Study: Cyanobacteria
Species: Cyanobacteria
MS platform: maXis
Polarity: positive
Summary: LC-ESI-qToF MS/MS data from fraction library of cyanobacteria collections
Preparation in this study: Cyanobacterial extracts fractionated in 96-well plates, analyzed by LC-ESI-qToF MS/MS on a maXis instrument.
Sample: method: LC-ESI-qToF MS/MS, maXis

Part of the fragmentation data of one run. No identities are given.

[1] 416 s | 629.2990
| ProductMz | I |
| ----- | ----- |
| 155.1049 | 21 |
| 221.1530 | 30 |
| 547.3602 | 305 |
| 548.3635 | 129 |
| 549.3663 | 35 |
| 626.3584 | 45 |
| 627.2873 | 1000 |

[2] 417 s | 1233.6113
| ProductMz | I |
| ----- | ----- |
| 190.0940 | 20 |
| 341.3003 | 22 |
| 363.1261 | 20 |
| 399.9938 | 20 |
| 467.3388 | 20 |
| 612.8179 | 20 |
| 623.1286 | 20 |
| 625.3555 | 24 |
| 627.2863 | 787 |
| 628.2887 | 335 |
| 629.2835 | 1000 |
| 630.2888 | 376 |
| 631.2872 | 71 |
| 632.3096 | 33 |
| 633.6736 | 20 |
| 1061.5834 | 20 |

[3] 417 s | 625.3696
| ProductMz | I |
| ----- | ----- |
| 119.0961 | 54 |
| 141.0963 | 55 |
| 149.0956 | 52 |
| 155.1091 | 51 |
| 161.0999 | 47 |
| 165.1230 | 57 |
| 183.1363 | 62 |
| 191.1079 | 48 |
| 193.1604 | 57 |
| 239.1800 | 47 |
| 239.2344 | 82 |
| 369.1143 | 106 |
| 450.9631 | 52 |
| 497.3137 | 76 |
| 510.7381 | 54 |
| 523.1503 | 49 |
| 524.6171 | 58 |
| 547.3601 | 1000 |
| 548.3624 | 374 |
| 549.3656 | 95 |
| 615.3184 | 53 |
| 623.3250 | 51 |

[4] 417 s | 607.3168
| ProductMz | I |
| ----- | ----- |
| 127.1109 | 167 |
| 149.0984 | 143 |
| 157.1009 | 190 |
| 163.1122 | 195 |
| 175.1488 | 206 |
| 177.1262 | 149 |
| 217.1586 | 145 |
| 281.2108 | 175 |
| 283.2109 | 171 |
| 333.2410 | 152 |
| 453.3453 | 165 |
| 535.2507 | 180 |
| 551.2741 | 288 |
| 552.2756 | 190 |
| 553.2715 | 394 |
| 554.2773 | 351 |
| 569.2818 | 857 |
| 570.2817 | 476 |
| 571.2817 | 1000 |
| 572.2867 | 314 |
| 587.3012 | 310 |
| 605.4182 | 151 |

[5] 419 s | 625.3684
| ProductMz | I |
| ----- | ----- |
| 135.0789 | 69 |
| 145.1030 | 69 |
| 153.0535 | 73 |
| 153.0905 | 116 |
| 157.1083 | 73 |
| 159.0400 | 75 |
| 173.1338 | 72 |
| 183.0666 | 81 |
| 191.0747 | 82 |
| 254.1666 | 73 |
| 313.2668 | 78 |
| 329.1154 | 85 |
| 355.1562 | 72 |
| 377.1316 | 70 |
| 385.2841 | 72 |
| 422.7092 | 82 |
| 440.2329 | 73 |
| 498.3100 | 110 |
| 498.3411 | 106 |
| 547.3604 | 1000 |
| 548.3596 | 374 |
| 569.3344 | 79 |

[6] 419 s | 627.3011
| ProductMz | I |
| ----- | ----- |
| 115.0410 | 158 |
| 127.1174 | 161 |
| 133.0852 | 147 |
| 161.0567 | 117 |
| 208.1273 | 150 |
| 228.0978 | 125 |
| 239.2381 | 123 |
| 269.2589 | 139 |
| 286.0073 | 128 |
| 308.9016 | 128 |
| 343.0742 | 144 |
| 351.1501 | 120 |
| 361.6894 | 131 |
| 426.3337 | 123 |
| 482.2252 | 150 |
| 487.2160 | 123 |
| 547.3558 | 1000 |
| 548.3586 | 403 |
| 549.3657 | 262 |
| 560.9120 | 120 |
| 624.2855 | 120 |
| 625.3514 | 482 |

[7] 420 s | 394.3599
| ProductMz | I |
| ----- | ----- |
| 133.0847 | 60 |
| 134.1001 | 61 |
| 149.1318 | 68 |
| 171.0085 | 56 |
| 177.1106 | 124 |
| 191.1075 | 68 |
| 192.0193 | 71 |
| 195.1219 | 473 |
| 196.1311 | 60 |
| 205.0493 | 56 |
| 217.1571 | 68 |
| 230.1433 | 54 |
| 238.0017 | 54 |
| 310.7093 | 70 |
| 333.2912 | 80 |
| 337.3183 | 68 |
| 363.1936 | 82 |
| 367.2863 | 63 |
| 371.2792 | 59 |
| 377.3229 | 1000 |
| 378.3257 | 226 |
| 390.1705 | 63 |

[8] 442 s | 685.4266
| ProductMz | I |
| ----- | ----- |
| 156.0946 | 362 |
| 175.0772 | 442 |
| 209.0416 | 406 |
| 226.9633 | 362 |
| 240.9129 | 362 |
| 287.0520 | 630 |
| 306.1693 | 457 |
| 311.1203 | 391 |
| 313.2698 | 544 |
| 367.1915 | 384 |
| 369.2538 | 486 |
| 380.1176 | 442 |
| 403.1683 | 464 |
| 405.1368 | 399 |
| 430.2473 | 362 |
| 441.7335 | 471 |
| 502.8076 | 391 |
| 505.3714 | 384 |
| 533.2725 | 362 |
| 545.7493 | 362 |
| 683.4245 | 1000 |
| 683.8705 | 420 |

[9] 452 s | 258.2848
| ProductMz | I |
| ----- | ----- |
| 101.9453 | 225 |
| 123.1194 | 235 |
| 135.1182 | 210 |
| 155.1908 | 285 |
| 158.1503 | 235 |
| 162.1043 | 195 |
| 172.0044 | 210 |
| 189.1566 | 225 |
| 192.1768 | 220 |
| 197.0271 | 295 |
| 207.1754 | 230 |
| 214.9151 | 185 |
| 215.2479 | 220 |
| 219.9422 | 200 |
| 223.1359 | 230 |
| 224.2161 | 290 |
| 231.0261 | 280 |
| 239.1491 | 285 |
| 248.2302 | 235 |
| 250.1592 | 285 |
| 252.8737 | 210 |
| 256.2655 | 1000 |

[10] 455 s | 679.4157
| ProductMz | I |
| ----- | ----- |
| 97.0971 | 435 |
| 153.0906 | 522 |
| 213.1160 | 522 |
| 230.9961 | 470 |
| 259.1569 | 426 |
| 279.1727 | 426 |
| 365.3254 | 496 |
| 412.1739 | 426 |
| 441.2403 | 478 |
| 453.1509 | 435 |
| 504.3667 | 417 |
| 521.3583 | 435 |
| 551.7453 | 600 |
| 567.3943 | 452 |
| 598.2481 | 496 |
| 598.3358 | 417 |
| 658.4474 | 722 |
| 660.7067 | 504 |
| 675.3840 | 617 |
| 677.3790 | 1000 |
| 677.4388 | 565 |
| 677.4566 | 644 |

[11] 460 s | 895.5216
| ProductMz | I |
| ----- | ----- |
| 145.0265 | 220 |
| 239.2323 | 216 |
| 296.9899 | 228 |
| 313.2861 | 332 |
| 341.3087 | 228 |
| 343.1252 | 241 |
| 417.2281 | 216 |
| 497.3116 | 589 |
| 569.3270 | 237 |
| 614.3533 | 237 |
| 625.3540 | 979 |
| 626.3495 | 519 |
| 639.3643 | 245 |
| 640.3781 | 224 |
| 665.3853 | 1000 |
| 666.3780 | 286 |
| 737.4135 | 365 |
| 763.4237 | 257 |
| 785.4372 | 315 |
| 861.4858 | 340 |
| 862.5039 | 311 |
| 893.4802 | 390 |

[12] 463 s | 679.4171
| ProductMz | I |
| ----- | ----- |
| 95.0877 | 304 |
| 121.0634 | 188 |
| 137.0478 | 195 |
| 161.1001 | 205 |
| 165.1673 | 317 |
| 185.0001 | 235 |
| 205.0823 | 345 |
| 239.2340 | 249 |
| 240.1354 | 198 |
| 258.3087 | 181 |
| 313.2697 | 430 |
| 395.2437 | 205 |
| 423.1656 | 628 |
| 424.1463 | 181 |
| 462.7511 | 181 |
| 464.2122 | 201 |
| 466.2255 | 198 |
| 497.3060 | 1000 |
| 503.3930 | 208 |
| 676.3732 | 195 |
| 677.3537 | 198 |
| 677.4456 | 215 |

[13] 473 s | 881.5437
| ProductMz | I |
| ----- | ----- |
| 199.1112 | 87 |
| 234.1587 | 87 |
| 269.0766 | 83 |
| 313.2809 | 100 |
| 378.1724 | 84 |
| 415.1635 | 119 |
| 432.1114 | 86 |
| 586.6942 | 99 |
| 613.3523 | 99 |
| 624.3779 | 86 |
| 626.3622 | 107 |
| 639.2846 | 93 |
| 665.3871 | 157 |
| 667.3893 | 94 |
| 682.4092 | 96 |
| 731.4239 | 94 |
| 747.4296 | 99 |
| 751.3823 | 344 |
| 752.3862 | 152 |
| 877.4871 | 302 |
| 878.4963 | 334 |
| 879.5038 | 1000 |

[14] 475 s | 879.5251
| ProductMz | I |
| ----- | ----- |
| 110.9141 | 122 |
| 185.0378 | 158 |
| 301.1011 | 147 |
| 314.2844 | 129 |
| 465.3359 | 118 |
| 497.3086 | 263 |
| 498.3163 | 236 |
| 513.2986 | 162 |
| 569.3276 | 203 |
| 624.3792 | 252 |
| 625.3529 | 372 |
| 665.4031 | 188 |
| 719.4712 | 118 |
| 720.3757 | 164 |
| 751.3837 | 381 |
| 752.3853 | 177 |
| 827.4868 | 129 |
| 845.5037 | 203 |
| 846.5211 | 149 |
| 861.4820 | 122 |
| 875.4716 | 151 |
| 877.4908 | 1000 |

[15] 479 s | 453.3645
| ProductMz | I |
| ----- | ----- |
| 108.0882 | 663 |
| 124.0068 | 713 |
| 155.1912 | 588 |
| 177.1112 | 613 |
| 186.0575 | 600 |
| 239.2328 | 1000 |
| 243.9907 | 788 |
| 255.1455 | 750 |
| 300.6750 | 625 |
| 335.1827 | 638 |
| 338.1717 | 688 |
| 349.1850 | 775 |
| 362.6907 | 738 |
| 370.1807 | 650 |
| 379.1916 | 600 |
| 385.2264 | 613 |
| 398.7734 | 813 |
| 409.2302 | 613 |
| 412.7727 | 600 |
| 429.7200 | 663 |
| 451.2492 | 638 |
| 451.3205 | 1000 |

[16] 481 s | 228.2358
| ProductMz | I |
| ----- | ----- |
| 74.9321 | 300 |
| 90.9798 | 400 |
| 104.1294 | 286 |
| 114.9537 | 293 |
| 128.9532 | 972 |
| 129.9512 | 286 |
| 143.9369 | 393 |
| 144.0026 | 414 |
| 145.9279 | 357 |
| 146.9384 | 314 |
| 147.0904 | 307 |
| 151.0096 | 307 |
| 152.9431 | 350 |
| 161.0547 | 307 |
| 184.9785 | 379 |
| 185.1085 | 293 |
| 186.9547 | 1000 |
| 186.9843 | 279 |
| 194.1245 | 393 |
| 195.1407 | 372 |
| 198.1017 | 379 |
| 210.2214 | 586 |

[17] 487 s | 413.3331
| ProductMz | I |
| ----- | ----- |
| 123.1240 | 167 |
| 159.1131 | 128 |
| 173.1498 | 130 |
| 197.0302 | 130 |
| 211.0929 | 143 |
| 211.1999 | 120 |
| 218.0517 | 120 |
| 229.0734 | 125 |
| 253.2002 | 167 |
| 273.0647 | 122 |
| 333.6863 | 148 |
| 345.2129 | 135 |
| 356.7001 | 138 |
| 362.7283 | 141 |
| 372.1615 | 141 |
| 373.8233 | 122 |
| 375.2446 | 128 |
| 383.3288 | 1000 |
| 383.7198 | 185 |
| 391.2102 | 122 |
| 394.7453 | 154 |
| 404.7603 | 125 |

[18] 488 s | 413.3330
| ProductMz | I |
| ----- | ----- |
| 105.0678 | 80 |
| 159.1168 | 60 |
| 249.0529 | 67 |
| 257.2232 | 111 |
| 266.1596 | 70 |
| 271.2076 | 106 |
| 271.2377 | 60 |
| 276.1551 | 66 |
| 277.9771 | 77 |
| 280.2681 | 62 |
| 333.7087 | 71 |
| 365.3230 | 85 |
| 366.3209 | 88 |
| 371.1639 | 108 |
| 372.1667 | 89 |
| 373.1542 | 80 |
| 383.3318 | 1000 |
| 384.3305 | 356 |
| 393.2481 | 65 |
| 397.3516 | 75 |
| 405.2457 | 64 |
| 406.2399 | 75 |

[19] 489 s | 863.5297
| ProductMz | I |
| ----- | ----- |
| 173.0399 | 374 |
| 280.1016 | 390 |
| 313.2730 | 545 |
| 362.1676 | 374 |
| 403.2769 | 366 |
| 485.2470 | 366 |
| 497.3106 | 553 |
| 504.3582 | 439 |
| 506.2014 | 374 |
| 569.3250 | 480 |
| 583.3781 | 398 |
| 633.7915 | 366 |
| 651.3683 | 407 |
| 661.0706 | 366 |
| 664.4163 | 415 |
| 685.3923 | 439 |
| 731.0748 | 431 |
| 758.9362 | 504 |
| 817.4661 | 553 |
| 859.4573 | 439 |
| 860.4743 | 642 |
| 861.4962 | 1000 |

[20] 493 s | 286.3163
| ProductMz | I |
| ----- | ----- |
| 90.9759 | 469 |
| 123.1106 | 445 |
| 141.1673 | 432 |
| 168.1424 | 482 |
| 204.9813 | 543 |
| 207.1354 | 753 |
| 219.9188 | 518 |
| 220.9336 | 1000 |
| 231.1685 | 605 |
| 241.2777 | 457 |
| 243.2324 | 518 |
| 247.0872 | 469 |
| 247.8887 | 469 |
| 248.0015 | 494 |
| 261.1471 | 482 |
| 274.9456 | 753 |
| 275.2031 | 543 |
| 284.2977 | 605 |
| 284.3238 | 568 |
| 284.6866 | 580 |

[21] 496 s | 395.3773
| ProductMz | I |
| ----- | ----- |
| 107.0910 | 105 |
| 115.0521 | 100 |
| 116.9836 | 113 |
| 131.0819 | 131 |
| 133.1011 | 248 |
| 138.0936 | 120 |
| 145.0996 | 109 |
| 157.1016 | 124 |
| 161.1288 | 183 |
| 179.9726 | 107 |
| 201.1621 | 157 |
| 265.2513 | 113 |
| 287.2718 | 161 |
| 305.6685 | 122 |
| 311.2683 | 124 |
| 325.7164 | 120 |
| 348.9097 | 118 |
| 355.1982 | 211 |
| 365.7101 | 144 |
| 378.3184 | 113 |
| 393.2097 | 1000 |
| 393.3495 | 460 |

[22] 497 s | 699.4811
| ProductMz | I |
| ----- | ----- |
| 109.0794 | 538 |
| 173.0373 | 527 |
| 197.0107 | 667 |
| 226.9527 | 602 |
| 243.1364 | 817 |
| 245.9406 | 516 |
| 260.1918 | 527 |
| 288.9236 | 548 |
| 331.3004 | 527 |
| 337.6849 | 677 |
| 345.1021 | 527 |
| 371.1506 | 548 |
| 427.9557 | 581 |
| 489.2580 | 613 |
| 492.8906 | 656 |
| 512.8367 | 570 |
| 631.4359 | 774 |
| 632.4308 | 602 |
| 636.8164 | 527 |
| 653.4052 | 581 |
| 697.3636 | 1000 |
| 697.4227 | 978 |

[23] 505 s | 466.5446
| ProductMz | I |
| ----- | ----- |
| 257.2506 | 376 |
| 278.7935 | 393 |
| 282.9094 | 385 |
| 289.0957 | 453 |
| 301.1231 | 385 |
| 313.2654 | 376 |
| 325.6727 | 385 |
| 363.1903 | 393 |
| 369.3417 | 410 |
| 372.2006 | 419 |
| 376.2008 | 641 |
| 387.7570 | 530 |
| 397.1129 | 393 |
| 403.1523 | 427 |
| 428.2122 | 462 |
| 431.7719 | 402 |
| 433.3697 | 427 |
| 448.2745 | 445 |
| 450.2784 | 385 |
| 450.7430 | 462 |
| 459.7199 | 385 |
| 463.2988 | 1000 |

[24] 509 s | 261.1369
| ProductMz | I |
| ----- | ----- |
| 131.1205 | 243 |
| 179.9831 | 263 |
| 193.9829 | 288 |
| 200.1095 | 359 |
| 212.0800 | 333 |
| 219.0986 | 301 |
| 231.9317 | 250 |
| 241.1510 | 243 |
| 258.2812 | 179 |
| 259.1129 | 352 |
| 259.1889 | 288 |
| 259.2810 | 1000 |

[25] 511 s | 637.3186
| ProductMz | I |
| ----- | ----- |
| 124.8390 | 167 |
| 133.0853 | 201 |
| 163.0787 | 184 |
| 198.9593 | 181 |
| 227.0482 | 254 |
| 247.0931 | 171 |
| 337.0221 | 809 |
| 337.0919 | 191 |
| 338.0272 | 204 |
| 376.1697 | 174 |
| 393.0905 | 736 |
| 396.0901 | 197 |
| 404.7160 | 181 |
| 419.2054 | 204 |
| 469.1223 | 194 |
| 478.2304 | 174 |
| 498.9409 | 177 |
| 525.1816 | 859 |
| 581.2459 | 1000 |
| 582.2548 | 381 |
| 629.2836 | 181 |
| 635.3525 | 201 |

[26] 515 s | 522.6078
| ProductMz | I |
| ----- | ----- |
| 108.0549 | 464 |
| 152.0924 | 464 |
| 181.1062 | 453 |
| 183.0667 | 433 |
| 235.1037 | 474 |
| 270.3218 | 464 |
| 271.3208 | 433 |
| 288.9131 | 433 |
| 300.1364 | 464 |
| 313.2852 | 690 |
| 320.8649 | 701 |
| 371.2338 | 464 |
| 411.2570 | 505 |
| 461.9803 | 546 |
| 463.7959 | 443 |
| 474.0964 | 453 |
| 476.8740 | 474 |
| 489.4732 | 526 |
| 492.3085 | 464 |
| 506.4112 | 433 |
| 519.3514 | 474 |
| 520.3447 | 1000 |

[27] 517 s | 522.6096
| ProductMz | I |
| ----- | ----- |
| 133.0809 | 791 |
| 208.1995 | 791 |
| 236.9690 | 836 |
| 265.9581 | 672 |
| 267.1994 | 702 |
| 270.3285 | 836 |
| 303.0744 | 821 |
| 307.1139 | 866 |
| 308.8988 | 851 |
| 313.2656 | 687 |
| 314.2774 | 717 |
| 320.8779 | 731 |
| 353.2538 | 702 |
| 378.1530 | 866 |
| 410.1238 | 746 |
| 443.1571 | 717 |
| 470.8002 | 761 |
| 485.7841 | 776 |
| 505.3683 | 731 |
| 515.7972 | 1000 |
| 519.3475 | 851 |
| 520.2591 | 761 |

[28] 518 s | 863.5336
| ProductMz | I |
| ----- | ----- |
| 185.0434 | 224 |
| 301.0927 | 184 |
| 315.1036 | 518 |
| 370.1625 | 129 |
| 441.1708 | 174 |
| 475.3272 | 129 |
| 497.3059 | 459 |
| 498.3101 | 251 |
| 569.3301 | 436 |
| 623.3710 | 280 |
| 624.3873 | 203 |
| 625.3791 | 202 |
| 656.3710 | 270 |
| 664.4119 | 257 |
| 665.3845 | 1000 |
| 666.3920 | 426 |
| 705.4171 | 169 |
| 759.4631 | 161 |
| 817.4733 | 274 |
| 818.4732 | 256 |
| 829.5037 | 169 |
| 861.5101 | 146 |

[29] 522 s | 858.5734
| ProductMz | I |
| ----- | ----- |
| 255.1862 | 229 |
| 279.1858 | 190 |
| 285.1432 | 198 |
| 309.1154 | 138 |
| 313.2738 | 266 |
| 315.1059 | 214 |
| 330.1090 | 138 |
| 373.1099 | 185 |
| 429.1769 | 141 |
| 497.3029 | 253 |
| 569.3264 | 219 |
| 583.3384 | 206 |
| 623.3713 | 193 |
| 665.3870 | 1000 |
| 666.3983 | 245 |
| 679.3860 | 195 |
| 693.4164 | 237 |
| 705.4161 | 656 |
| 812.0126 | 146 |
| 845.4986 | 141 |
| 856.4442 | 219 |
| 856.5032 | 151 |

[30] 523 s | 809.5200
| ProductMz | I |
| ----- | ----- |
| 161.0898 | 380 |
| 183.1233 | 475 |
| 226.9516 | 430 |
| 279.1740 | 369 |
| 313.2713 | 1000 |
| 314.2765 | 788 |
| 371.2193 | 447 |
| 388.2198 | 553 |
| 389.2325 | 341 |
| 405.2273 | 363 |
| 409.2148 | 933 |
| 410.2172 | 648 |
| 475.3248 | 581 |
| 476.2570 | 369 |
| 479.2320 | 469 |
| 497.3054 | 408 |
| 626.4440 | 408 |
| 627.4637 | 525 |
| 805.5063 | 905 |
| 806.5101 | 614 |
| 807.5116 | 553 |
| 807.5812 | 363 |

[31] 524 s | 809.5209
| ProductMz | I |
| ----- | ----- |
| 195.0961 | 124 |
| 197.1335 | 161 |
| 313.2742 | 592 |
| 314.2749 | 223 |
| 315.2026 | 138 |
| 315.2861 | 167 |
| 335.1729 | 157 |
| 341.1645 | 144 |
| 351.2125 | 157 |
| 369.2198 | 126 |
| 390.2511 | 130 |
| 409.2209 | 1000 |
| 410.2266 | 291 |
| 459.2403 | 210 |
| 497.3035 | 124 |
| 627.4651 | 155 |
| 646.4670 | 128 |
| 788.5168 | 134 |
| 789.5139 | 173 |
| 805.5164 | 301 |
| 806.5088 | 243 |
| 807.4903 | 215 |

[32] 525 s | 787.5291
| ProductMz | I |
| ----- | ----- |
| 135.1174 | 68 |
| 137.0583 | 200 |
| 179.1051 | 69 |
| 203.1804 | 109 |
| 231.1739 | 112 |
| 249.1823 | 158 |
| 277.1798 | 965 |
| 278.1838 | 221 |
| 295.1896 | 77 |
| 313.2730 | 400 |
| 314.2744 | 103 |
| 351.2151 | 1000 |
| 352.2215 | 203 |
| 369.2258 | 359 |
| 370.2268 | 78 |
| 401.2955 | 73 |
| 439.2324 | 73 |
| 458.2448 | 75 |
| 589.4443 | 510 |
| 590.4494 | 192 |
| 607.4557 | 112 |
| 609.4495 | 93 |

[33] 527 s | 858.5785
| ProductMz | I |
| ----- | ----- |
| 143.0836 | 246 |
| 158.9969 | 222 |
| 171.1189 | 222 |
| 301.0853 | 250 |
| 329.1182 | 361 |
| 337.1289 | 238 |
| 341.1202 | 230 |
| 355.1903 | 246 |
| 409.2174 | 222 |
| 497.3096 | 790 |
| 498.3461 | 230 |
| 583.3422 | 254 |
| 613.3539 | 357 |
| 625.3599 | 901 |
| 626.3536 | 270 |
| 641.3391 | 234 |
| 665.3843 | 1000 |
| 705.4149 | 718 |
| 719.4301 | 718 |
| 799.4604 | 238 |
| 817.4695 | 476 |
| 829.5110 | 282 |

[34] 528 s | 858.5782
| ProductMz | I |
| ----- | ----- |
| 133.1038 | 127 |
| 231.1018 | 130 |
| 301.0917 | 248 |
| 313.2760 | 314 |
| 371.1263 | 127 |
| 377.1703 | 132 |
| 463.2558 | 144 |
| 495.6968 | 153 |
| 497.3075 | 523 |
| 569.3386 | 212 |
| 613.3509 | 177 |
| 624.3793 | 167 |
| 625.3545 | 1000 |
| 626.3512 | 203 |
| 665.3793 | 493 |
| 666.3977 | 172 |
| 695.3845 | 144 |
| 705.4161 | 434 |
| 719.4389 | 267 |
| 817.4610 | 130 |
| 829.5031 | 151 |
| 855.5298 | 177 |

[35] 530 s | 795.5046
| ProductMz | I |
| ----- | ----- |
| 176.2009 | 531 |
| 217.1472 | 572 |
| 220.1667 | 612 |
| 222.1761 | 490 |
| 250.1939 | 582 |
| 277.1749 | 500 |
| 287.1161 | 561 |
| 305.1671 | 510 |
| 376.2549 | 520 |
| 378.2457 | 551 |
| 408.3091 | 714 |
| 423.2362 | 1000 |
| 562.1014 | 490 |
| 586.7855 | 531 |
| 612.4876 | 510 |
| 622.4926 | 490 |
| 632.4760 | 898 |
| 634.4970 | 490 |
| 648.3587 | 520 |
| 757.4718 | 725 |
| 793.5140 | 970 |
| 793.5685 | 898 |

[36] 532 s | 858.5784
| ProductMz | I |
| ----- | ----- |
| 141.1695 | 155 |
| 235.1189 | 174 |
| 282.2804 | 155 |
| 313.2725 | 239 |
| 315.1051 | 407 |
| 329.1407 | 202 |
| 369.1540 | 174 |
| 377.2614 | 222 |
| 437.3272 | 160 |
| 497.3090 | 579 |
| 569.3260 | 191 |
| 583.3529 | 216 |
| 613.3520 | 188 |
| 623.3758 | 160 |
| 625.3528 | 1000 |
| 665.3865 | 174 |
| 666.3966 | 194 |
| 679.4094 | 371 |
| 705.4193 | 298 |
| 777.4428 | 177 |
| 811.4513 | 171 |
| 829.4897 | 177 |

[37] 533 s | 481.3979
| ProductMz | I |
| ----- | ----- |
| 109.1042 | 647 |
| 137.0126 | 735 |
| 145.1151 | 691 |
| 149.0591 | 676 |
| 166.0660 | 750 |
| 251.1013 | 676 |
| 310.2257 | 868 |
| 313.2808 | 765 |
| 337.8819 | 632 |
| 346.8932 | 809 |
| 365.7322 | 823 |
| 407.1342 | 809 |
| 413.7428 | 632 |
| 421.0986 | 735 |
| 423.2332 | 662 |
| 426.2439 | 941 |
| 428.1938 | 735 |
| 431.7509 | 809 |
| 472.7581 | 794 |
| 474.3264 | 691 |
| 478.2592 | 1000 |
| 478.5224 | 926 |

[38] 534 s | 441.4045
| ProductMz | I |
| ----- | ----- |
| 160.0406 | 658 |
| 168.0649 | 658 |
| 209.1855 | 767 |
| 215.0611 | 740 |
| 217.1237 | 589 |
| 219.0488 | 603 |
| 227.1282 | 616 |
| 275.1005 | 603 |
| 276.1017 | 616 |
| 325.1306 | 672 |
| 340.6974 | 672 |
| 349.3454 | 1000 |
| 350.3641 | 616 |
| 363.6987 | 603 |
| 381.9201 | 644 |
| 408.2836 | 781 |
| 423.3847 | 876 |
| 425.2501 | 603 |
| 427.2142 | 630 |
| 431.2344 | 685 |
| 437.2314 | 698 |
| 439.2638 | 658 |

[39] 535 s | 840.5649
| ProductMz | I |
| ----- | ----- |
| 143.0820 | 552 |
| 185.0449 | 648 |
| 226.9517 | 579 |
| 249.0715 | 455 |
| 261.1761 | 427 |
| 313.1282 | 510 |
| 315.1011 | 517 |
| 320.1948 | 407 |
| 348.2863 | 917 |
| 350.2973 | 434 |
| 371.1803 | 462 |
| 418.3281 | 1000 |
| 497.3096 | 455 |
| 566.8911 | 455 |
| 582.3654 | 510 |
| 663.3951 | 427 |
| 664.4105 | 490 |
| 682.4125 | 476 |
| 710.4366 | 586 |
| 836.5081 | 441 |
| 837.5820 | 510 |
| 838.5943 | 620 |

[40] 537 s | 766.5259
| ProductMz | I |
| ----- | ----- |
| 111.0421 | 436 |
| 171.0271 | 445 |
| 185.0406 | 445 |
| 201.0381 | 791 |
| 250.0966 | 409 |
| 299.1891 | 418 |
| 307.1559 | 427 |
| 312.0481 | 527 |
| 320.2556 | 718 |
| 329.1049 | 455 |
| 355.1979 | 500 |
| 360.2193 | 445 |
| 391.3019 | 473 |
| 444.2976 | 427 |
| 512.2807 | 618 |
| 582.3665 | 672 |
| 604.4545 | 427 |
| 624.3806 | 482 |
| 697.4540 | 791 |
| 698.4529 | 500 |
| 712.7541 | 482 |
| 764.5043 | 1000 |

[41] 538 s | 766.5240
| ProductMz | I |
| ----- | ----- |
| 145.0480 | 226 |
| 185.0379 | 329 |
| 201.0329 | 313 |
| 203.0524 | 305 |
| 203.0822 | 251 |
| 225.8554 | 267 |
| 313.2734 | 453 |
| 320.2518 | 803 |
| 390.2995 | 280 |
| 430.9062 | 280 |
| 498.8975 | 317 |
| 512.2847 | 231 |
| 513.2819 | 231 |
| 552.3537 | 231 |
| 591.4604 | 251 |
| 604.4387 | 403 |
| 624.3793 | 259 |
| 667.3820 | 251 |
| 697.4515 | 1000 |
| 698.4459 | 317 |
| 763.4854 | 305 |
| 764.5080 | 391 |

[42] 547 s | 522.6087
| ProductMz | I |
| ----- | ----- |
| 145.0217 | 611 |
| 195.0599 | 546 |
| 262.2548 | 689 |
| 267.1735 | 1000 |
| 301.0613 | 624 |
| 318.1990 | 520 |
| 395.2237 | 533 |
| 399.2380 | 520 |
| 435.1121 | 767 |
| 441.7589 | 584 |
| 469.3552 | 520 |
| 482.4667 | 572 |
| 485.7905 | 637 |
| 486.1415 | 572 |
| 503.3303 | 520 |
| 506.2816 | 598 |
| 506.4204 | 533 |
| 508.3302 | 611 |
| 519.8281 | 624 |
| 520.2999 | 598 |
| 520.5907 | 676 |
| 520.7769 | 533 |

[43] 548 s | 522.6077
| ProductMz | I |
| ----- | ----- |
| 121.0986 | 509 |
| 132.0889 | 400 |
| 173.0505 | 582 |
| 207.9731 | 473 |
| 209.1199 | 546 |
| 211.0613 | 418 |
| 217.1242 | 400 |
| 224.1214 | 445 |
| 260.9225 | 500 |
| 313.2803 | 528 |
| 320.8629 | 528 |
| 374.2048 | 400 |
| 415.2188 | 464 |
| 423.2426 | 573 |
| 490.3068 | 391 |
| 492.6939 | 464 |
| 499.8988 | 427 |
| 516.3046 | 473 |
| 518.3416 | 418 |
| 519.3046 | 409 |
| 519.3478 | 1000 |
| 520.3475 | 436 |

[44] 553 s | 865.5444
| ProductMz | I |
| ----- | ----- |
| 226.9505 | 233 |
| 313.2758 | 141 |
| 451.3475 | 157 |
| 489.9134 | 130 |
| 497.3156 | 265 |
| 498.3155 | 128 |
| 511.2551 | 135 |
| 523.3275 | 139 |
| 569.3220 | 187 |
| 578.3883 | 122 |
| 609.2839 | 431 |
| 614.3692 | 207 |
| 625.3564 | 294 |
| 639.3662 | 211 |
| 665.3841 | 181 |
| 667.4009 | 143 |
| 721.3998 | 124 |
| 739.4288 | 207 |
| 803.4808 | 122 |
| 821.4830 | 135 |
| 861.5260 | 165 |
| 863.5114 | 1000 |

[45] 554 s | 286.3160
| ProductMz | I |
| ----- | ----- |
| 114.1316 | 629 |
| 130.0402 | 790 |
| 156.1420 | 807 |
| 163.9977 | 580 |
| 166.9188 | 613 |
| 175.1010 | 629 |
| 175.9237 | 645 |
| 185.1489 | 726 |
| 201.0481 | 871 |
| 248.8736 | 693 |
| 251.0164 | 774 |
| 258.8686 | 709 |
| 264.0078 | 580 |
| 268.3047 | 1000 |
| 274.0652 | 580 |
| 274.9456 | 629 |
| 284.2636 | 855 |
| 284.2957 | 822 |
| 284.3259 | 693 |

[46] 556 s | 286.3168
| ProductMz | I |
| ----- | ----- |
| 110.0836 | 365 |
| 133.1039 | 250 |
| 141.1271 | 297 |
| 185.8890 | 277 |
| 203.8659 | 257 |
| 206.8835 | 304 |
| 210.0906 | 338 |
| 217.1268 | 311 |
| 220.9352 | 318 |
| 232.0712 | 284 |
| 244.8834 | 311 |
| 247.0903 | 284 |
| 247.8950 | 250 |
| 252.0739 | 304 |
| 257.1870 | 304 |
| 258.1295 | 257 |
| 267.1962 | 284 |
| 268.3056 | 466 |
| 272.8935 | 250 |
| 284.2402 | 385 |
| 284.2948 | 1000 |
| 284.3274 | 723 |

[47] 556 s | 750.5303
| ProductMz | I |
| ----- | ----- |
| 97.0285 | 688 |
| 133.1039 | 675 |
| 149.0544 | 612 |
| 185.0438 | 638 |
| 201.0428 | 625 |
| 207.0639 | 575 |
| 284.1295 | 575 |
| 289.1874 | 575 |
| 378.2073 | 588 |
| 385.2316 | 1000 |
| 385.3744 | 662 |
| 456.8359 | 575 |
| 469.3003 | 612 |
| 542.8199 | 688 |
| 566.3801 | 662 |
| 570.4442 | 775 |
| 588.4756 | 562 |
| 612.7491 | 662 |
| 692.0826 | 662 |
| 746.6655 | 675 |
| 747.4330 | 812 |
| 748.5135 | 638 |

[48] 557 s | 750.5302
| ProductMz | I |
| ----- | ----- |
| 112.0341 | 382 |
| 118.0903 | 390 |
| 201.0354 | 551 |
| 203.0503 | 1000 |
| 226.0946 | 419 |
| 226.9532 | 463 |
| 289.1838 | 390 |
| 302.0980 | 449 |
| 304.2652 | 647 |
| 386.2343 | 426 |
| 472.3330 | 544 |
| 473.1348 | 397 |
| 566.3656 | 618 |
| 570.4492 | 772 |
| 574.4797 | 404 |
| 581.3311 | 419 |
| 701.4808 | 390 |
| 715.9771 | 404 |
| 732.4960 | 845 |
| 746.3713 | 397 |
| 747.4842 | 529 |
| 748.4583 | 412 |

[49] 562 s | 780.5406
| ProductMz | I |
| ----- | ----- |
| 183.1661 | 579 |
| 201.0351 | 526 |
| 203.0492 | 537 |
| 216.9182 | 495 |
| 271.1368 | 505 |
| 313.2773 | 579 |
| 320.2524 | 663 |
| 328.1373 | 505 |
| 344.1257 | 516 |
| 359.2220 | 684 |
| 385.2212 | 568 |
| 390.2950 | 958 |
| 454.2480 | 526 |
| 499.3098 | 484 |
| 582.4153 | 579 |
| 638.3796 | 1000 |
| 660.3474 | 516 |
| 682.3924 | 558 |
| 683.4482 | 484 |
| 703.7642 | 505 |
| 776.9802 | 642 |
| 777.4888 | 968 |

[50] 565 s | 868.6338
| ProductMz | I |
| ----- | ----- |
| 201.0307 | 99 |
| 226.9606 | 148 |
| 238.9088 | 91 |
| 329.1150 | 147 |
| 399.2012 | 90 |
| 498.0118 | 83 |
| 500.3188 | 1000 |
| 501.3209 | 243 |
| 501.3805 | 96 |
| 570.3294 | 121 |
| 600.2150 | 85 |
| 604.4793 | 83 |
| 654.4139 | 152 |
| 680.4387 | 111 |
| 727.4807 | 83 |
| 737.3768 | 85 |
| 752.4926 | 96 |
| 766.5151 | 109 |
| 847.4911 | 86 |
| 850.6022 | 85 |
| 852.5961 | 150 |
| 865.5256 | 217 |

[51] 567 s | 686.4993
| ProductMz | I |
| ----- | ----- |
| 99.0817 | 53 |
| 105.0673 | 77 |
| 176.0999 | 46 |
| 262.2543 | 258 |
| 263.2530 | 81 |
| 268.1916 | 73 |
| 280.2594 | 101 |
| 281.2689 | 60 |
| 286.1986 | 86 |
| 298.2714 | 96 |
| 299.2767 | 75 |
| 355.0727 | 50 |
| 488.4095 | 85 |
| 489.4032 | 68 |
| 506.4154 | 146 |
| 524.4275 | 1000 |
| 525.4296 | 377 |
| 526.4340 | 134 |
| 542.4349 | 50 |
| 668.4747 | 53 |
| 683.4356 | 78 |
| 684.4376 | 64 |

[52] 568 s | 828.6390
| ProductMz | I |
| ----- | ----- |
| 262.2506 | 252 |
| 280.2614 | 344 |
| 298.2678 | 184 |
| 313.2764 | 295 |
| 497.3075 | 203 |
| 506.4191 | 165 |
| 524.4304 | 400 |
| 525.4281 | 141 |
| 538.4467 | 358 |
| 539.4483 | 293 |
| 542.4477 | 220 |
| 648.5499 | 528 |
| 649.5597 | 204 |
| 650.5685 | 530 |
| 666.5659 | 1000 |
| 667.5619 | 245 |
| 686.5001 | 192 |
| 792.5994 | 237 |
| 810.5986 | 199 |
| 811.6142 | 153 |
| 812.6129 | 198 |
| 825.5316 | 170 |

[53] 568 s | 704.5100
| ProductMz | I |
| ----- | ----- |
| 190.9619 | 70 |
| 244.2013 | 81 |
| 252.1999 | 74 |
| 262.2519 | 539 |
| 263.2320 | 136 |
| 263.2770 | 120 |
| 280.2641 | 172 |
| 298.2220 | 72 |
| 316.2765 | 72 |
| 362.9382 | 86 |
| 407.1982 | 77 |
| 411.4543 | 83 |
| 430.9146 | 116 |
| 506.4126 | 167 |
| 524.4282 | 366 |
| 525.4355 | 219 |
| 542.4387 | 1000 |
| 543.3708 | 70 |
| 543.4437 | 465 |
| 544.4501 | 238 |
| 686.4781 | 125 |
| 701.3845 | 86 |

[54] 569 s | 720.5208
| ProductMz | I |
| ----- | ----- |
| 133.9938 | 482 |
| 165.0927 | 723 |
| 185.0376 | 542 |
| 192.0636 | 578 |
| 226.9443 | 566 |
| 234.8533 | 494 |
| 239.9344 | 747 |
| 242.9279 | 590 |
| 249.1151 | 530 |
| 332.8410 | 518 |
| 394.2384 | 482 |
| 424.9092 | 482 |
| 461.2271 | 566 |
| 551.3144 | 627 |
| 564.3539 | 482 |
| 592.4343 | 494 |
| 596.3696 | 771 |
| 655.4213 | 530 |
| 717.2924 | 530 |
| 717.4166 | 1000 |
| 718.2255 | 554 |
| 718.4293 | 807 |

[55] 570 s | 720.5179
| ProductMz | I |
| ----- | ----- |
| 109.0961 | 383 |
| 111.1135 | 375 |
| 187.1123 | 325 |
| 196.0788 | 392 |
| 213.1917 | 458 |
| 275.2298 | 350 |
| 286.9716 | 350 |
| 287.0424 | 342 |
| 303.0297 | 342 |
| 325.0774 | 433 |
| 327.2160 | 392 |
| 430.3141 | 433 |
| 439.1905 | 392 |
| 538.4473 | 508 |
| 592.4034 | 342 |
| 597.4693 | 542 |
| 598.4289 | 350 |
| 668.8768 | 441 |
| 717.4127 | 675 |
| 717.5418 | 400 |
| 718.4161 | 1000 |
| 718.8224 | 342 |

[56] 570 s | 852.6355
| ProductMz | I |
| ----- | ----- |
| 189.0858 | 553 |
| 244.0777 | 600 |
| 263.2713 | 671 |
| 264.1212 | 706 |
| 277.2145 | 918 |
| 291.9220 | 518 |
| 301.0782 | 600 |
| 311.9253 | 600 |
| 379.2379 | 624 |
| 430.9047 | 518 |
| 438.3109 | 694 |
| 518.3231 | 506 |
| 523.8568 | 553 |
| 553.3085 | 506 |
| 561.4420 | 577 |
| 569.3425 | 718 |
| 569.3784 | 506 |
| 625.3505 | 506 |
| 720.4975 | 1000 |
| 849.5283 | 683 |
| 849.5890 | 588 |
| 850.5724 | 577 |

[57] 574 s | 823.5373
| ProductMz | I |
| ----- | ----- |
| 187.1119 | 96 |
| 250.2600 | 101 |
| 262.2527 | 193 |
| 280.2668 | 232 |
| 298.2734 | 131 |
| 301.0818 | 126 |
| 313.2824 | 119 |
| 425.2543 | 125 |
| 488.4040 | 102 |
| 506.4163 | 169 |
| 510.4033 | 97 |
| 524.4283 | 810 |
| 525.4351 | 264 |
| 542.4390 | 785 |
| 543.4489 | 171 |
| 648.5479 | 379 |
| 666.5628 | 1000 |
| 667.5687 | 195 |
| 686.4802 | 264 |
| 708.6346 | 113 |
| 810.6048 | 363 |
| 811.6075 | 125 |

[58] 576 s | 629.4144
| ProductMz | I |
| ----- | ----- |
| 151.0778 | 240 |
| 155.1054 | 215 |
| 158.9674 | 189 |
| 182.8943 | 167 |
| 220.9362 | 240 |
| 226.9493 | 215 |
| 233.0663 | 197 |
| 242.9217 | 176 |
| 258.1418 | 176 |
| 331.1512 | 189 |
| 356.9023 | 309 |
| 443.1272 | 172 |
| 454.6980 | 189 |
| 480.2695 | 223 |
| 495.4079 | 202 |
| 590.8127 | 189 |
| 598.3999 | 1000 |
| 598.9046 | 515 |
| 599.9035 | 245 |
| 625.8932 | 172 |
| 626.4985 | 202 |
| 627.4067 | 172 |

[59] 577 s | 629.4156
| ProductMz | I |
| ----- | ----- |
| 159.1379 | 377 |
| 173.1285 | 377 |
| 211.1127 | 369 |
| 221.1894 | 431 |
| 281.1844 | 346 |
| 313.2794 | 646 |
| 353.1074 | 369 |
| 362.9474 | 369 |
| 424.8997 | 515 |
| 425.2006 | 392 |
| 486.2635 | 369 |
| 501.2285 | 385 |
| 501.2954 | 362 |
| 549.2742 | 454 |
| 558.2947 | 362 |
| 562.7523 | 362 |
| 598.3966 | 838 |
| 598.8911 | 923 |
| 599.3946 | 415 |
| 626.3314 | 369 |
| 626.8769 | 423 |
| 627.3790 | 1000 |

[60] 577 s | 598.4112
| ProductMz | I |
| ----- | ----- |
| 155.0866 | 374 |
| 221.1302 | 374 |
| 222.9898 | 374 |
| 238.9120 | 348 |
| 289.0989 | 426 |
| 297.3119 | 426 |
| 298.1532 | 426 |
| 313.3039 | 461 |
| 341.3550 | 339 |
| 379.2214 | 391 |
| 405.3288 | 357 |
| 420.8900 | 330 |
| 424.9092 | 383 |
| 474.3646 | 391 |
| 482.2648 | 452 |
| 527.4282 | 374 |
| 532.7620 | 444 |
| 541.8920 | 330 |
| 593.3018 | 330 |
| 595.3852 | 1000 |
| 595.4474 | 339 |
| 596.4313 | 348 |
